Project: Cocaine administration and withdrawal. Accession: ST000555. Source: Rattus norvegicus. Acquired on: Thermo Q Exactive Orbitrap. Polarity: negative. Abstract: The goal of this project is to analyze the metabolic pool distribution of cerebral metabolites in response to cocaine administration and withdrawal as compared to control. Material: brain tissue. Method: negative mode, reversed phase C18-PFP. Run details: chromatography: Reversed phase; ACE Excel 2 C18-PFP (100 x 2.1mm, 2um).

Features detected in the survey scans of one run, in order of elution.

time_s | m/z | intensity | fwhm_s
325 | 329.3 | 1.6e7 | 1
325 | 875.4 | 1.1e5 | 3
325 | 413.1 | 6.1e4 | 1
325 | 848.3 | 4.9e4 | 4
325 | 286.5 | 1.7e5 | 2
325 | 221.2 | 1.4e5 | 2
325 | 381.3 | 6.8e4 | 3
325 | 522.2 | 5.0e5 | 2
325 | 560.8 | 4.8e5 | 3
325 | 584.8 | 2.0e5 | 2
325 | 610.9 | 9.7e4 | 3
325 | 861.2 | 5.6e4 | 5
325 | 352.2 | 4.7e4 | 2
325 | 849.5 | 4.5e4 | 3
325 | 284.3 | 4.1e4 | 2
326 | 305.3 | 8.4e6 | 2
326 | 560.7 | 1.0e6 | 2
326 | 597.4 | 1.8e5 | 2
326 | 886.1 | 8.1e4 | 3
326 | 353.2 | 7.3e4 | 2
326 | 587.6 | 7.2e4 | 1
326 | 599.4 | 6.1e4 | 2
326 | 902.6 | 4.8e4 | 3
326 | 544.4 | 4.6e4 | 2
326 | 255.3 | 8.5e7 | 2
326 | 510.9 | 1.3e7 | 2
326 | 510.1 | 2.0e6 | 2
326 | 300.9 | 8.9e5 | 2
326 | 533.6 | 1.1e5 | 2
326 | 446.5 | 8.1e4 | 2
326 | 287.6 | 5.8e4 | 2
327 | 872.9 | 2.5e5 | 4
327 | 534.5 | 1.1e5 | 2
327 | 877.4 | 8.3e4 | 3
327 | 701.5 | 4.2e4 | 3
327 | 347.3 | 4.2e4 | 2
327 | 473.4 | 2.4e6 | 2
327 | 537.0 | 8.9e5 | 1
327 | 536.2 | 3.5e5 | 2
327 | 351.2 | 1.9e5 | 3
